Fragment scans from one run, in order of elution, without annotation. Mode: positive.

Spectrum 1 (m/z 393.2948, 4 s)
mz         intensity
149.0240   100
393.3000   17
150.0305   13
209.0466   13
191.0527   12
327.1622   10
196.0780   9
169.0069   8
365.8346   8
250.9448   8
141.0035   8
95.0851    8
281.1430   8
176.9865   8
137.1377   7
311.1038   7
139.9832   7
184.9785   7
347.1936   7
368.2683   7
164.9202   7
365.1933   7
188.1457   7
227.0394   7
319.1994   7
369.2417   7
183.1134   6
307.1612   6

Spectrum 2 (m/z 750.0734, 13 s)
mz         intensity
129.0525   100
644.0076   16
148.9772   13
130.0567   9
302.9668   9
373.0331   8
731.9509   8
130.1602   8
382.0095   8
541.2736   7
717.0436   7
649.8508   7
617.7782   7
346.9590   7
350.8877   7
652.5649   7
226.9525   6
600.7271   6
671.9431   6
737.5441   6
622.0345   6
329.1854   6
505.9741   6
602.8387   6
285.2208   6
645.0151   6
338.9995   6
641.0076   6

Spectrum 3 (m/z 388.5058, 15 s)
mz         intensity
149.0238   100
309.2048   38
129.0542   31
84.9638    17
80.9480    17
134.9581   17
211.0686   17
111.0410   17
121.0282   17
225.0399   16
264.9438   16
351.8604   16
312.2652   16
229.0929   15
289.8965   15
297.9910   15
172.0494   15
233.0760   15
150.0263   14
123.0353   14
221.1532   14
300.0639   14
112.1201   14
137.0958   14
150.9530   14
245.9374   14
288.9302   14
116.9622   14

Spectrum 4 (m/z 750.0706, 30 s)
mz         intensity
129.0518   100
376.8822   12
181.0130   11
581.9993   11
705.9969   11
371.0619   10
420.8313   10
447.8783   9
288.9425   9
645.0186   9
747.9728   9
131.1698   9
132.9013   9
481.0200   9
160.9639   9
470.8200   9
131.0501   8
407.1763   8
452.7972   8
474.7708   8
283.1194   8
247.0235   7
494.4761   7
472.1581   7
530.6970   7
378.8220   7
693.9640   7
191.2284   7

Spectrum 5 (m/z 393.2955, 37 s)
mz         intensity
149.0236   100
393.2934   15
150.0273   13
347.1869   12
308.1443   11
325.1441   11
279.1099   10
166.9662   9
310.8372   8
237.0562   7
227.0543   7
301.1356   7
144.9636   7
311.1804   7
347.2588   7
328.1760   7
302.1507   7
181.0318   7
356.2215   7
197.0004   6
116.9686   6
234.8819   6
329.1784   6
330.1695   6
107.0797   6
124.9745   6
240.8821   6
189.0429   6

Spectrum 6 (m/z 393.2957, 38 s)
mz         intensity
149.0234   100
393.2911   32
150.0320   26
347.1906   19
311.1636   17
305.1332   14
327.1651   12
104.9632   12
345.2096   12
278.9207   12
199.1155   12
121.0281   11
285.1100   11
309.2446   11
365.1883   11
375.2594   11
177.0367   10
284.1173   10
173.0076   10
282.1738   10
112.9890   10
146.9956   10
253.0717   10
277.0976   10
115.9667   10
159.1231   10
205.0413   10
262.1328   10

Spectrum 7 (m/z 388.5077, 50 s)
mz         intensity
149.0234   100
309.2059   24
111.0458   21
310.2043   16
129.0529   15
135.1059   13
121.0258   11
154.9826   11
296.9484   10
251.1839   10
363.2267   10
190.1304   10
101.0595   10
305.9844   10
336.9490   10
364.2390   10
257.0719   9
164.9328   9
171.1092   9
259.1860   9
268.9221   9
289.2028   9
331.2220   9
112.0484   9
154.9999   9
265.0050   9
127.9769   8
317.1884   8

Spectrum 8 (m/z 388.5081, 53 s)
mz         intensity
149.0239   100
129.0555   32
309.2033   23
101.0598   22
100.9693   16
111.0435   15
98.9756    14
341.2521   14
134.1003   13
58.0876    12
153.9622   12
370.6945   11
215.9980   11
293.9279   11
297.1095   11
183.1160   11
111.9748   11
150.8747   10
197.1232   10
219.0826   10
237.1235   10
292.9165   10
293.2466   9
270.9832   9
359.2538   9
290.9973   9
334.9523   9
385.2445   9

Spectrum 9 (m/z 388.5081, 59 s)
mz         intensity
149.0238   100
111.0437   35
309.2056   26
129.0529   16
327.2946   14
234.9308   11
227.0364   10
271.1994   10
101.0580   10
172.9527   10
333.2229   10
231.1797   10
226.8747   10
148.9034   9
285.8691   9
119.0895   9
167.0022   9
218.0834   9
112.0464   9
123.1191   9
147.0727   9
229.0808   9
296.9452   9
311.2475   9
102.0629   9
325.2335   9
137.1330   8
279.8844   8

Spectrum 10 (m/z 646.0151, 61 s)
mz         intensity
644.0076   100
560.0162   13
345.2171   10
316.8630   10
426.8437   9
370.8669   9
329.1782   8
421.8559   8
522.8771   8
365.0706   8
369.2072   7
377.8208   7
202.1623   7
224.8938   7
309.2202   7
644.1370   7
294.8592   7
502.2026   7
536.0323   7
307.9072   7
582.8633   7
533.7656   7
566.1108   7
393.2997   6
490.7570   6
528.7575   6
410.9278   6
431.2863   6

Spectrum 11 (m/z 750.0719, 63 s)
mz         intensity
129.0513   100
130.0566   15
644.0023   13
130.1580   10
135.9043   8
414.2802   8
356.9461   7
413.2603   7
602.0090   6
701.9578   6
454.6818   6
622.2723   6
451.0141   5
646.0100   5
130.9400   5
395.9667   5
352.2332   5
705.9769   5
507.2313   5
641.0623   5
284.8482   5
416.7999   5
591.1425   5
128.9503   5
224.8699   5
300.8839   5
439.1414   5
607.4549   5

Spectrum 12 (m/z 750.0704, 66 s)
mz         intensity
129.0512   100
135.0019   12
46.9358    10
644.0072   10
476.8047   9
729.9351   9
289.1522   8
432.8464   8
131.0856   8
394.9112   8
602.0360   8
711.9064   8
592.1772   7
338.9371   7
708.0066   7
130.1576   7
241.0241   7
533.9767   7
627.7939   7
706.0027   7
454.8043   7
494.3084   7
130.0542   7
248.8203   7
339.0762   7
449.8327   7
73.9499    6
343.6932   6

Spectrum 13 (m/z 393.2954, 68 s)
mz         intensity
149.0229   100
327.1598   18
150.0252   18
393.2950   10
309.1570   9
329.1764   8
365.1948   8
131.0879   8
271.0029   8
281.1861   7
101.9505   7
116.9741   7
307.1541   7
283.0995   6
223.0551   6
88.9135    6
121.0269   6
159.1106   6
229.0704   6
164.9277   6
227.0333   6
293.1105   6
347.1883   6
130.9832   6
312.9412   6
100.9753   6
120.0851   6
306.8859   6

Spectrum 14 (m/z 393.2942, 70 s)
mz         intensity
149.0228   100
393.2929   20
150.0247   17
329.1778   14
347.1862   10
83.0487    9
116.9686   9
224.1520   8
183.0542   8
326.1518   8
130.9991   8
371.8245   8
270.9931   8
184.9877   8
185.0148   8
272.9142   8
311.1598   8
328.1690   8
251.1179   7
157.1009   7
177.0393   7
185.0418   7
157.0037   7
271.0716   7
359.1915   7
169.0456   7
225.9652   7
228.2601   7

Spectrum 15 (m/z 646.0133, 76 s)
mz         intensity
644.0090   100
349.9091   13
486.9376   12
328.9078   10
414.8421   10
418.0022   10
558.9960   9
564.7401   9
212.9646   8
393.2737   8
388.8942   8
594.1045   8
313.0494   8
414.4454   8
643.3099   8
343.8740   8
356.0979   8
548.1124   8
563.4086   8
347.1834   7
606.8870   7
450.0691   7
466.3193   7
558.0141   7
383.3162   7
235.1380   7
331.2663   7
455.8570   7

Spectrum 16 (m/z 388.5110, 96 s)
mz         intensity
149.0228   100
111.0426   19
129.0550   15
224.0747   14
325.3554   13
331.8381   13
138.1336   11
78.0623    11
353.3123   11
364.2317   11
360.3080   11
227.0124   11
287.1512   11
353.1255   11
151.0238   10
115.9646   10
232.9240   10
372.8719   10
241.1415   9
165.0325   9
289.0779   9
325.8611   9
304.1860   9
309.2053   9
97.0607    9
312.9333   9
316.9550   9
363.2202   9

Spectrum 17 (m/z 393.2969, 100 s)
mz         intensity
149.0231   100
393.2921   24
311.1680   22
245.0800   17
309.1502   15
121.0163   14
329.1753   13
111.0721   12
327.1988   11
178.9768   11
171.0130   10
265.1378   10
105.9759   10
228.0166   10
150.0264   10
310.1191   10
219.0885   9
257.0848   9
105.8592   9
124.9678   9
288.9933   9
340.4137   9
116.9817   9
157.0211   9
184.9526   9
229.1169   9
346.2002   9
195.0132   9

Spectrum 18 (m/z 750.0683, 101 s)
mz         intensity
129.0518   100
644.0093   14
705.9883   14
179.2229   11
381.2676   10
411.0731   10
131.0606   9
342.9381   9
353.2861   9
559.8938   9
571.4253   9
622.0063   8
234.9764   8
130.1564   8
301.2218   8
507.9120   8
570.8694   8
723.9963   8
394.9389   8
404.8092   7
446.8568   7
129.8436   7
245.0312   7
362.2765   7
720.9987   7
288.8717   7
540.0208   7
687.9341   7

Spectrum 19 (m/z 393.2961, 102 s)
mz         intensity
149.0230   100
150.0256   25
327.1626   22
347.1848   21
309.1595   19
325.1396   18
393.2948   14
281.1796   13
238.0674   13
329.1693   12
209.0477   12
127.0208   12
92.9358    11
163.0211   11
277.1109   11
181.0426   10
221.0290   10
299.1072   10
278.1046   10
295.1255   10
167.0407   10
195.0744   10
262.9284   10
72.9091    10
127.1306   10
136.0063   10
312.0090   10
229.9301   9

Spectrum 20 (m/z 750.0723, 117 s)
mz         intensity
129.0517   100
130.0589   18
328.1115   14
602.0305   12
644.1270   12
493.0498   12
705.9902   11
620.1916   10
132.9931   10
382.9698   10
146.9932   9
392.9859   9
529.6951   9
664.1487   9
730.9510   9
147.0559   8
498.8982   8
518.0292   8
559.0477   8
130.1597   8
567.0620   8
618.7369   8
612.7878   8
626.8731   8
532.7742   8
125.8472   8
444.7499   8
331.0022   8

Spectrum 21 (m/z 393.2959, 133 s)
mz         intensity
149.0235   100
309.1513   18
347.1815   18
393.2930   17
150.0309   16
365.2038   13
120.9517   11
116.9731   11
151.0246   10
193.0550   10
373.0258   10
222.9575   10
372.8454   10
155.0027   10
185.1313   10
238.8136   10
258.0902   9
282.0907   9
329.9509   9
137.0657   9
169.0096   9
335.1931   9
212.1561   9
281.1639   9
209.8748   9
271.0982   9
158.1044   9
154.9359   8

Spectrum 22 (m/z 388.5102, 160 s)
mz         intensity
149.0223   100
111.0455   22
101.0590   15
142.9910   14
159.1006   12
209.0403   11
115.9775   11
151.0287   11
282.1071   11
184.9446   10
232.9666   10
306.8895   10
348.8835   10
180.8661   10
311.2585   10
372.8220   10
268.1666   10
344.7113   10
241.0582   9
126.9513   9
342.8426   9
329.9542   9
309.2043   9
98.9718    9
303.8637   9
147.0661   8
244.8602   8
310.2384   8

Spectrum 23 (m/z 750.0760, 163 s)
mz         intensity
129.0512   100
130.1609   25
130.0612   20
644.0096   14
148.0049   14
466.8348   12
191.9689   12
217.0836   12
149.0248   11
442.1922   11
457.1781   11
51.9269    10
598.8238   10
186.9343   10
641.6272   9
672.9435   9
144.9900   9
708.0178   9
443.1668   9
273.1772   9
460.2820   9
504.7767   9
637.9716   9
337.1064   9
439.1251   9
602.0595   9
655.8499   9
706.6855   9

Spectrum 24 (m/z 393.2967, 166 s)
mz         intensity
149.0227   100
393.2926   35
311.1588   24
151.0286   21
150.0296   20
121.0369   19
327.1618   13
91.0576    12
116.9663   12
245.9657   11
286.8986   11
317.1923   11
240.9321   11
165.0376   10
296.8630   10
109.0990   10
171.1223   10
263.0509   10
231.0891   10
329.0808   10
150.9972   9
174.9877   9
127.1485   9
155.0173   9
199.1408   9
310.1490   9
347.1908   9
138.9994   9

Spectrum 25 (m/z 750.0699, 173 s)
mz         intensity
129.0512   100
82.9166    13
564.0127   11
644.0044   11
130.0566   11
385.2334   11
682.7043   10
701.9583   10
149.9995   9
272.8322   8
362.8255   8
393.2913   8
237.0012   8
631.1857   8
540.0089   8
586.3818   8
564.8865   8
698.8224   8
567.7770   7
345.1321   7
130.1566   7
376.9095   7
428.3235   7
527.9168   7
604.0449   7
615.0387   7
161.0196   7
268.9289   7

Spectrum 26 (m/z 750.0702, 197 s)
mz         intensity
129.0531   100
643.9975   19
69.9821    13
373.9089   13
431.8855   12
538.8619   12
554.1417   11
711.9271   11
130.0576   11
132.9884   11
288.2200   11
496.1842   11
622.1384   11
189.9770   11
131.0469   10
267.2785   10
729.9272   10
465.3838   10
312.9789   10
311.0756   9
424.0021   9
484.9041   9
574.7709   9
248.9615   9
393.3090   9
522.9088   9
394.2992   9
622.0306   9

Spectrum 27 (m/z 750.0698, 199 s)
mz         intensity
129.0510   100
130.1577   17
644.0041   14
729.9259   13
268.9257   13
97.0294    12
135.0031   10
424.8214   10
592.8263   10
94.1008    10
394.1888   10
694.7294   10
85.0627    10
706.9864   9
130.0544   9
464.8438   9
307.0428   9
605.7122   9
516.8801   9
383.9937   9
460.8246   9
714.9639   8
148.9794   8
721.2072   8
177.0050   8
342.0774   8
630.7314   8
475.7030   8

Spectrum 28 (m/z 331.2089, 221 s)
mz         intensity
331.2102   100
149.0577   18
105.0754   14
111.0513   12
172.8659   12
176.9310   12
95.0499    11
160.1581   11
155.9395   10
122.1022   10
97.9874    10
223.0315   10
237.1635   9
314.8776   9
286.9795   9
312.9334   9
105.0387   9
119.0830   9
219.1240   9
233.0728   8
173.1173   8
329.1869   8
205.9876   8
119.9894   8
133.1009   8
271.1176   7
295.2024   7
192.8457   7

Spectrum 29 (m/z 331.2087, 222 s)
mz         intensity
331.2083   100
329.1886   10
150.0655   5
168.0727   5
175.2137   4
115.9989   4
235.1198   4
247.0988   4
307.9178   4
317.2101   4
201.0841   4
269.9340   4
315.8696   4
149.0564   4
171.0132   4
182.0256   4
313.0987   4
256.2824   4
166.0121   3
177.0764   3
221.1118   3
219.8691   3
230.9351   3
314.2052   3
247.0426   3
291.7238   3
224.8998   3
145.0068   3

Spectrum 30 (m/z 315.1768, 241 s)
mz         intensity
315.1776   100
111.0826   18
156.0810   15
105.0393   14
137.1352   12
200.9825   11
148.0894   11
313.2258   11
85.9801    10
102.0911   10
197.1149   10
263.1347   10
156.9788   10
255.1728   10
211.1436   10
154.9381   10
255.1505   10
249.0337   9
127.0431   9
161.0952   9
165.1218   9
217.0747   9
116.9708   9
110.9486   8
184.8877   8
267.1583   8
149.8902   8
182.9520   8

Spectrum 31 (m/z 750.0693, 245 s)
mz         intensity
129.0533   100
504.8255   18
385.3348   17
312.8840   17
463.0324   17
644.0143   16
270.1331   16
266.8530   15
375.2941   15
130.0544   15
148.9762   15
441.2978   15
477.9949   15
516.3834   14
478.7689   14
402.8878   14
693.9436   14
412.1417   14
729.9218   14
130.0813   13
548.3403   13
727.1988   13
134.9951   13
498.0459   13
622.0305   13
234.9338   13
338.8970   13
402.2097   12

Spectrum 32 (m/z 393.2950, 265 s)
mz         intensity
149.0230   100
393.2988   22
281.1679   20
327.1616   18
365.1951   17
329.1733   16
211.0715   15
80.9462    15
311.1633   14
117.0934   13
137.9561   13
169.1025   13
264.9825   13
191.1793   13
194.0650   13
328.0035   13
97.0979    12
171.0001   12
328.1607   12
175.1453   12
150.9628   12
275.8714   12
286.8414   12
319.9883   12
345.1949   12
304.1029   12
167.0330   12
173.1279   12

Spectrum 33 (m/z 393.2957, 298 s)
mz         intensity
149.0225   100
393.2922   35
329.1726   24
225.0578   14
150.0263   12
311.1619   11
307.1340   11
167.0382   10
295.1324   10
156.9963   10
119.0462   10
383.8612   10
146.9739   9
202.9632   9
349.9362   9
187.0104   9
199.0258   9
164.9278   9
221.1384   9
176.9865   9
181.0337   9
203.0508   9
343.1555   9
144.9926   8
187.0348   8
309.1541   8
178.9979   8
132.9862   8

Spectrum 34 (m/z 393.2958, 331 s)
mz         intensity
149.0230   100
393.2973   61
325.1471   28
307.1323   26
167.0332   18
157.0164   17
373.2293   16
220.0963   16
259.1163   15
350.3669   15
159.0005   15
347.1913   15
191.0142   14
121.0266   13
187.9223   13
269.9211   12
353.1744   12
172.9921   12
177.0183   12
245.9316   12
123.0222   12
130.9811   12
249.8220   12
220.8608   12
152.0420   12
178.1097   12
282.9126   12
148.9861   11

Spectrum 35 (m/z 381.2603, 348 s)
mz         intensity
381.2610   100
171.0638   31
173.0773   11
209.0490   5
172.0622   5
359.2388   5
319.9067   3
329.1928   3
193.0582   3
161.8406   3
199.0175   3
229.9182   3
174.0841   3
115.9597   3
110.9822   3
151.9831   3
128.9920   3
69.8857    3
213.0575   3
109.1022   3
152.0027   3
274.8917   3
164.0050   3
298.2211   3
330.8649   3
227.0186   3
331.2171   3
227.9240   3

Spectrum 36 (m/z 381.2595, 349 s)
mz         intensity
381.2593   100
171.0632   45
173.0782   14
193.0469   6
174.0779   6
172.0638   6
247.9401   5
331.2182   4
129.0588   4
156.9814   4
159.9845   4
267.9258   4
204.8792   4
97.9893    4
225.8309   4
242.9230   4
236.8422   3
252.1840   3
170.0241   3
160.9952   3
168.0933   3
128.9617   3
277.2202   3
329.8784   3
140.9962   3
379.2018   3
157.1010   3
361.3248   3

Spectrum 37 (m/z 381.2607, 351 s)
mz         intensity
381.2597   100
171.0619   59
173.0764   14
209.0486   9
172.0687   8
333.1650   5
292.1552   5
111.0429   5
174.0840   5
284.9759   5
218.0130   5
278.8743   5
193.0611   5
341.2433   4
238.0429   4
157.1060   4
167.0125   4
84.9143    4
185.0933   4
270.1202   4
283.0763   4
279.1068   4
174.9007   4
242.0624   4
126.8573   4
321.2378   4
164.9814   4
269.0268   4

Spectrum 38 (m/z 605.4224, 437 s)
mz         intensity
605.4240   100
361.2599   12
135.0090   11
85.9968    11
440.0922   11
386.1903   11
401.1224   11
341.2398   10
307.2311   10
308.8396   10
311.2536   10
165.9789   9
528.1731   9
183.9431   9
276.9623   9
323.2185   9
367.8567   9
222.9455   9
321.8793   9
355.2734   9
313.0285   8
379.7131   8
431.9852   8
343.2073   8
353.1947   8
503.1524   8
230.0871   8
313.2818   8

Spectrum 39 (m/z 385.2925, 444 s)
mz         intensity
385.2938   100
171.0367   14
280.9100   13
164.9867   12
161.1283   12
113.0568   11
171.1251   11
210.0179   11
288.1698   11
209.9613   11
309.1985   11
145.8964   10
150.1020   10
201.9845   10
383.1259   10
299.0664   10
147.1139   10
196.9449   10
243.0317   10
247.1928   10
179.0077   10
359.2489   9
232.1998   9
171.9688   9
258.9245   9
343.1265   9
123.1127   9
198.0009   9

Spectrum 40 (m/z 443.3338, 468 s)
mz         intensity
443.3317   100
441.2522   16
97.0314    12
77.0383    11
251.0552   11
441.2968   11
168.0444   11
321.2451   11
131.9839   9
411.2708   9
135.1199   9
301.1429   9
373.2795   9
140.1433   8
383.2814   8
239.1547   8
95.0830    8
308.0994   8
121.0632   8
235.8674   8
151.0117   7
232.1512   7
374.3158   7
171.1173   7
343.1889   7
378.4397   7
395.2397   7
118.0787   7

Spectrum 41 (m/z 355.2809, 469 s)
mz         intensity
355.2795   100
99.0609    11
285.1697   10
329.1930   10
134.1074   10
131.0949   9
189.1165   8
286.2121   8
255.1223   8
146.9741   8
175.1454   8
230.1420   8
109.1012   7
116.9602   7
177.1427   7
148.1259   7
331.2078   7
312.1499   6
254.1357   6
271.0884   6
271.1342   6
307.2661   6
303.1820   6
186.9317   6
210.1917   6
307.2068   6
313.2607   6
208.9370   6

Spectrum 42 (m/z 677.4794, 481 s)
mz         intensity
677.4774   100
375.2173   8
393.3057   7
363.1972   7
234.9311   7
480.1190   6
164.1095   6
212.0635   6
445.7152   6
433.8632   6
511.1527   6
161.0829   6
376.3159   6
227.8792   6
239.0474   5
583.0609   5
675.3929   5
420.2452   5
355.1949   5
141.1760   5
495.2644   5
582.1061   5
369.3003   5
351.2498   5
373.2179   5
410.7834   5
231.0471   5
239.1210   5

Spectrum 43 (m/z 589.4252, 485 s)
mz         intensity
589.4279   100
101.0453   10
365.0101   9
273.1805   8
191.9221   8
114.0906   8
417.2224   8
353.2789   8
561.0285   8
409.2454   8
128.9617   8
302.1440   8
343.2183   7
456.7022   7
308.8394   7
337.1136   7
309.1996   7
460.0986   7
387.2261   7
576.6077   7
215.1635   7
355.0110   7
407.8511   7
560.0307   7
221.1456   7
241.0891   7
501.8466   7
587.0370   6

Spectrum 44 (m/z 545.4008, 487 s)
mz         intensity
545.4012   100
90.9762    12
403.1517   9
80.9481    8
208.9169   6
140.0398   6
388.3224   6
161.0198   6
331.1834   6
239.0871   5
250.2401   5
373.2463   5
207.0079   5
434.3892   5
198.9697   5
352.2934   5
432.7748   5
441.2859   5
390.2169   5
218.9205   5
402.0189   5
316.8705   5
339.2012   5
250.8632   5
273.9336   5
511.3909   5
226.9498   5
488.3517   5

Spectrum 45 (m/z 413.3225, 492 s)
mz         intensity
413.3236   100
95.0821    5
369.2565   4
203.0341   4
189.0168   3
246.1999   3
131.1200   3
162.0962   3
245.7416   3
377.7712   3
201.0645   3
395.2834   3
231.0260   3
315.1390   3
184.8880   3
301.1410   3
149.0881   3
369.3950   3
389.0947   3
116.9688   3
178.9811   3
221.9968   3
262.9030   3
302.1339   3
137.1333   2
371.8060   2
411.3698   2
310.3053   2

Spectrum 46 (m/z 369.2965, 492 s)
mz         intensity
369.2982   100
131.9750   12
131.0494   9
143.0031   9
313.2256   8
187.0514   8
124.0873   8
145.9997   7
185.1016   7
299.9403   7
141.9613   7
367.3004   7
184.8934   7
158.9980   7
191.0090   7
219.0506   7
326.1452   7
143.8411   6
198.9896   6
174.9059   6
264.1907   6
328.1840   6
157.0314   6
183.0464   6
328.1191   6
148.9279   6
153.0217   6
162.9655   6

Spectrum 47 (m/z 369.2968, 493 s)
mz         intensity
369.2975   100
124.0873   23
140.9942   19
85.1031    17
103.9596   14
174.9955   13
187.0323   13
244.9008   13
157.0961   13
169.9905   13
117.9664   11
178.9996   11
326.1702   11
170.9925   11
157.0139   11
142.9721   10
349.1772   10
284.8757   10
326.8419   10
230.0992   10
235.1657   10
130.9993   9
128.9550   9
227.0366   9
366.3674   9
103.0092   9
200.8672   9
293.9795   9

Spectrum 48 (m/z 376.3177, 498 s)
mz         intensity
376.3194   100
361.1806   12
157.1061   11
107.0902   11
93.0912    10
147.0006   9
201.0504   9
332.1319   9
128.9505   9
146.9669   9
246.8678   9
320.1558   9
212.1330   9
222.2545   9
115.9562   8
126.0392   8
175.9752   8
277.0517   8
167.8667   8
213.0460   8
335.1712   8
164.9535   8
189.0386   7
339.1389   7
238.8781   7
356.2896   7
186.9317   7
215.1490   7

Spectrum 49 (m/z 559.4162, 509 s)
mz         intensity
559.4163   100
351.1671   5
138.9175   5
155.0373   5
101.0673   5
340.1354   5
255.1317   5
234.8883   5
409.2455   4
329.3047   4
470.7647   4
496.7252   4
391.1676   4
301.1601   4
301.2141   4
183.2212   4
223.0732   4
278.9210   4
341.9637   4
261.1051   4
329.1785   4
557.3010   4
282.8290   4
300.0572   4
302.2128   4
522.2282   4
156.9366   4
263.8740   4

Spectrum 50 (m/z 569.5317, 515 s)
mz         intensity
569.5297   100
317.2514   20
331.2192   11
80.9499    10
187.1574   10
147.0850   9
248.9775   9
336.9022   9
77.8886    9
300.2433   9
552.5272   9
129.0770   9
276.8267   9
404.0902   9
554.4421   9
82.9456    8
193.9600   8
446.2651   8
117.0344   8
199.0176   8
315.1824   8
553.5437   8
502.4171   8
515.4584   8
117.0720   8
123.1148   8
201.1265   8
313.2926   8

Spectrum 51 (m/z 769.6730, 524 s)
mz         intensity
769.6736   100
194.9961   39
197.0123   33
213.0095   33
179.0036   31
216.9988   26
198.9927   24
228.9999   22
281.1088   21
413.2676   21
180.9821   21
265.0929   20
214.9836   20
247.0128   19
451.2935   18
196.9754   18
90.9743    17
183.0012   17
267.0877   17
249.0759   16
435.2707   16
319.1572   16
441.2943   16
210.9936   16
633.4361   15
436.3129   15
382.0178   14
174.1236   14

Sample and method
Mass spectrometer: maXis
Sample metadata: method: maXis, positive mode; dose: 1nM; run type: standard; material: 137 standards mixture
Dataset: 137 Standards maXis No Background Positive
Accession: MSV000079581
